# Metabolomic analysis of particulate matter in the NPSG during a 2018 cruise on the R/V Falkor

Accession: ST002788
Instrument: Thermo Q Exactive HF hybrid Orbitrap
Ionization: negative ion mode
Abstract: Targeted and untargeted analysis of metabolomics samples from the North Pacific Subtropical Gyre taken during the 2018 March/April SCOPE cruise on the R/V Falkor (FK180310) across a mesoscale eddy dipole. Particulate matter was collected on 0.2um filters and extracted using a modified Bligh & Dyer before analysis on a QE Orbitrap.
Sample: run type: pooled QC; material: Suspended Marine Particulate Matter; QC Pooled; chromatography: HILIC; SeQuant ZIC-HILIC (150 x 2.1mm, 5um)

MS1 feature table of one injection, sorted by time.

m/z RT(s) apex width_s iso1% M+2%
601.800 81 9.9e4 7 - -
117.928 83 9.7e4 5 - -
213.149 84 5.1e5 118 - -
346.873 84 8.9e4 8 - -
363.166 84 8.6e4 5 - -
329.161 85 1.5e5 12 - -
299.151 85 1.2e5 18 - -
141.055 85 6.8e4 6 - -
68.013 86 6.3e5 6 - -
82.029 86 5.9e5 8 - -
65.997 86 5.1e5 6 - -
110.035 86 3.6e5 8 - -
114.019 86 2.7e5 9 - -
107.024 86 2.7e5 12 - -
125.035 86 2.0e5 6 - -
74.024 86 1.7e5 6 - -
97.040 86 1.5e5 10 - -
123.044 86 1.2e5 7 - -
183.066 86 1.0e5 18 - -
153.091 86 7.0e4 6 - -
185.118 87 1.5e5 16 - -
138.019 87 1.1e5 8 - -
115.003 87 1.0e5 6 - -
120.056 88 5.5e5 8 - -
136.051 88 5.4e5 6 - -
105.045 88 5.2e5 13 - -
121.051 88 5.2e5 13 - -
130.040 88 5.1e5 15 - -
148.051 88 4.8e5 7 - -
81.045 88 4.7e5 7 - -
131.035 88 4.6e5 11 - -
123.055 88 4.5e5 9 - -
171.067 88 4.4e5 11 - -
124.051 88 3.8e5 7 - -
134.035 88 3.7e5 5 - -
150.066 88 3.6e5 6 - -
163.062 88 3.4e5 6 - -
95.024 88 3.1e5 8 - -
138.066 88 3.0e5 6 - -
99.019 88 3.0e5 9 - -
198.078 88 2.6e5 4 - -
147.066 88 2.3e5 9 - -
144.056 88 2.1e5 12 - -
96.008 88 2.1e5 14 - -
111.019 88 1.8e5 15 - -
257.140 88 1.7e5 80 - -
137.035 88 1.5e5 6 - -
119.061 88 1.0e5 9 - -
161.046 88 1.0e5 7 - -
61.036 90 1.9e5 11 - -
61.027 91 2.8e5 14 - -
239.140 91 7.5e4 8 - -
61.004 92 1.9e5 11 - -
311.169 92 1.8e5 99 - -
144.964 93 1.9e5 8 - -
200.173 93 1.7e5 14 - -
127.075 93 1.5e5 15 - -
301.166 93 1.3e5 17 - -
263.114 93 1.1e5 7 - -
205.160 93 1.0e5 7 - -
189.113 94 1.2e5 18 - -
60.957 95 2.9e5 22 - -
60.980 95 1.9e5 7 - -
243.088 95 1.4e5 67 - -
352.895 95 1.2e5 13 - -
277.166 95 1.1e5 19 - -
61.009 96 2.3e5 7 - -
60.967 97 6.2e5 9 - -
61.027 97 2.9e5 6 - -
185.154 97 2.6e5 62 - -
111.044 97 1.8e5 29 - -
117.055 97 9.4e4 6 - -
60.870 98 6.1e5 7 - -
129.055 98 5.0e5 117 - -
60.974 98 1.9e5 18 - -
367.883 98 1.8e5 14 - -
151.039 98 9.9e4 21 - -
321.156 98 9.0e4 7 - -
114.935 99 5.5e5 5 - -
171.138 100 3.0e5 19 - -
209.095 100 2.3e5 7 - -
227.202 100 1.5e5 20 - -
191.093 100 1.2e5 11 - -
71.013 100 1.2e5 20 - -
329.161 101 1.4e5 45 - -
363.167 101 1.3e5 21 - -
96.969 101 9.1e4 15 - -
65.997 102 2.9e5 25 - -
165.040 102 1.4e5 8 - -
336.889 102 1.3e5 9 - -
125.035 102 1.2e5 9 - -
172.138 102 9.6e4 6 - -
61.027 103 2.7e5 10 - -
61.017 104 6.2e5 13 - -
227.458 104 2.1e5 35 - -
61.005 104 1.9e5 17 - -
299.150 104 1.3e5 25 - -
183.102 104 1.1e5 10 - -
143.107 105 4.8e5 21 - -
293.176 105 2.3e5 23 - -
